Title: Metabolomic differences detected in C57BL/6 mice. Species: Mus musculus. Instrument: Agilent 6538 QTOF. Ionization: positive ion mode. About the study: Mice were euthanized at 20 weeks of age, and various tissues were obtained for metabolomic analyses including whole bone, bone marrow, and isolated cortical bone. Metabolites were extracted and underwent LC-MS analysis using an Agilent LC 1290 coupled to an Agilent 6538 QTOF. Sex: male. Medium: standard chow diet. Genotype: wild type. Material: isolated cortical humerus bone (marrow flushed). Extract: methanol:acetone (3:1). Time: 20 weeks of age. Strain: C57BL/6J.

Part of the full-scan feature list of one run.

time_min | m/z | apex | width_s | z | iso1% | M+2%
0.19 | 105.951 | 3.9e4 | 40 | 1 | 4 | -
0.19 | 100.109 | 3.2e4 | 40 | - | - | -
0.19 | 158.959 | 2.0e4 | 39 | - | - | -
0.21 | 103.952 | 8.3e4 | 40 | - | - | -
0.21 | 103.127 | 2.4e4 | 39 | - | - | -
0.23 | 124.082 | 5.9e4 | 18 | - | - | -
0.28 | 150.123 | 1.8e4 | 40 | 1 | 15 | -
0.32 | 123.088 | 8.5e4 | 41 | - | - | -
0.34 | 122.095 | 1.5e5 | 31 | - | - | -
0.89 | 521.299 | 3.0e4 | 4 | - | - | -
0.89 | 343.216 | 1.4e4 | 5 | - | - | -
0.91 | 565.324 | 4.4e4 | 5 | - | - | -
0.91 | 609.355 | 4.3e4 | 4 | - | - | -
0.93 | 653.374 | 3.2e4 | 4 | - | - | -
0.98 | 460.262 | 9.3e5 | 7 | 1 | 28 | 5
0.98 | 697.402 | 1.6e4 | 8 | - | - | -
1.00 | 625.385 | 3.2e6 | 5 | 1 | 33 | 7
1.00 | 581.354 | 2.4e6 | 5 | 1 | 32 | -
1.00 | 648.459 | 2.3e6 | 5 | 1 | 36 | 8
1.00 | 560.407 | 2.0e6 | 5 | 1 | 32 | 6
1.00 | 537.333 | 1.6e6 | 5 | 1 | 30 | 6
1.00 | 576.401 | 1.1e6 | 7 | 1 | 32 | 7
1.00 | 493.306 | 1.0e6 | 5 | 1 | 27 | 5
1.00 | 516.380 | 1.0e6 | 5 | 1 | 31 | 6
1.00 | 605.438 | 8.3e5 | 5 | 1 | 22 | -
1.00 | 415.208 | 6.8e5 | 7 | 1 | 26 | 3
1.00 | 851.391 | 6.5e5 | 8 | 1 | 53 | 16
1.00 | 532.379 | 5.4e5 | 7 | 1 | 32 | 4
1.00 | 472.353 | 4.2e5 | 5 | 1 | 33 | 7
1.00 | 449.279 | 3.4e5 | 5 | 1 | 26 | 4
1.00 | 400.334 | 2.3e5 | 5 | 1 | 24 | -
1.00 | 119.082 | 1.9e5 | 7 | 1 | 12 | -
1.00 | 639.395 | 1.5e5 | 8 | 1 | 39 | -
1.00 | 632.467 | 1.2e5 | 7 | 1 | 43 | -
1.00 | 426.351 | 1.2e5 | 5 | 1 | 26 | -
1.00 | 405.255 | 1.1e5 | 7 | 1 | 25 | -
1.00 | 662.473 | 1.1e5 | 5 | 1 | 48 | -
1.00 | 618.446 | 9.4e4 | 5 | - | - | -
1.00 | 595.374 | 9.3e4 | 5 | - | - | -
1.00 | 588.436 | 8.8e4 | 7 | 1 | 44 | -
1.00 | 130.155 | 8.7e4 | 5 | - | - | -
1.00 | 634.445 | 8.1e4 | 5 | 1 | 39 | -
1.00 | 428.328 | 7.9e4 | 7 | - | - | -
1.00 | 544.411 | 6.8e4 | 8 | - | - | -
1.00 | 574.424 | 6.6e4 | 5 | - | - | -
1.00 | 268.205 | 6.5e4 | 10 | 1 | 15 | -
1.00 | 551.346 | 5.6e4 | 5 | 1 | 32 | -
1.00 | 424.335 | 5.1e4 | 5 | 1 | 30 | -
1.00 | 559.378 | 5.0e4 | 5 | - | - | -
1.00 | 590.420 | 4.9e4 | 7 | 1 | 42 | -
1.00 | 510.430 | 4.5e4 | 5 | 1 | 31 | -
1.00 | 150.123 | 4.5e4 | 8 | - | - | -
1.00 | 515.353 | 4.4e4 | 5 | - | - | -
1.00 | 554.454 | 4.4e4 | 5 | - | - | -
1.00 | 103.952 | 4.4e4 | 7 | - | - | -
1.00 | 603.404 | 4.2e4 | 5 | - | - | -
1.00 | 444.324 | 4.1e4 | 5 | - | - | -
1.00 | 281.133 | 4.0e4 | 7 | 1 | 20 | -
1.00 | 135.077 | 3.7e4 | 7 | - | - | -
1.00 | 139.109 | 3.2e4 | 5 | - | - | -
1.00 | 553.308 | 3.1e4 | 7 | - | - | -
1.00 | 791.427 | 3.1e4 | 5 | 1 | 50 | 22
1.00 | 398.318 | 2.9e4 | 5 | - | - | -
1.00 | 598.476 | 2.9e4 | 5 | - | - | -
1.00 | 471.326 | 2.8e4 | 4 | - | - | -
1.00 | 614.474 | 2.8e4 | 5 | - | - | -
1.00 | 372.305 | 2.7e4 | 5 | - | - | -
1.00 | 496.416 | 2.7e4 | 7 | - | - | -
1.00 | 584.369 | 2.7e4 | 5 | - | - | -
1.00 | 570.446 | 2.5e4 | 7 | - | - | -
1.00 | 487.353 | 2.5e4 | 5 | - | - | -
1.00 | 556.437 | 2.5e4 | 5 | - | - | -
1.00 | 432.231 | 2.3e4 | 7 | 1 | 35 | -
1.00 | 642.503 | 2.3e4 | 4 | - | - | -
1.00 | 674.477 | 2.3e4 | 4 | - | - | -
1.00 | 546.392 | 2.2e4 | 7 | 1 | 51 | -
1.00 | 121.098 | 2.2e4 | 4 | - | - | -
1.00 | 454.379 | 2.0e4 | 5 | - | - | -
1.00 | 526.426 | 2.0e4 | 5 | - | - | -
1.00 | 718.500 | 2.0e4 | 5 | - | - | -
1.00 | 105.951 | 1.9e4 | 7 | - | - | -
1.00 | 466.401 | 1.9e4 | 5 | - | - | -
1.00 | 443.327 | 1.8e4 | 5 | - | - | -
1.00 | 514.311 | 1.8e4 | 4 | - | - | -
1.00 | 230.245 | 1.7e4 | 5 | - | - | -
1.00 | 416.328 | 1.7e4 | 4 | - | - | -
1.00 | 107.081 | 1.6e4 | 8 | - | - | -
1.00 | 442.347 | 1.5e4 | 5 | - | - | -
1.00 | 686.534 | 1.5e4 | 8 | 1 | 33 | -
1.00 | 741.426 | 1.4e4 | 4 | - | - | -
1.00 | 542.400 | 1.4e4 | 5 | - | - | -
1.03 | 669.410 | 2.2e6 | 7 | 1 | 36 | 9
1.03 | 620.428 | 1.5e6 | 5 | 1 | 34 | 8
1.03 | 437.183 | 1.4e6 | 7 | 1 | 25 | 4
1.03 | 245.133 | 9.5e5 | 7 | 1 | 11 | 2
1.03 | 713.437 | 9.0e5 | 11 | 1 | 40 | 9
1.03 | 289.155 | 4.8e5 | 8 | 1 | 13 | 2
1.03 | 124.082 | 3.1e5 | 8 | 1 | 8 | -
1.03 | 676.493 | 1.6e5 | 5 | - | - | -
1.03 | 683.421 | 1.4e5 | 5 | 1 | 41 | -
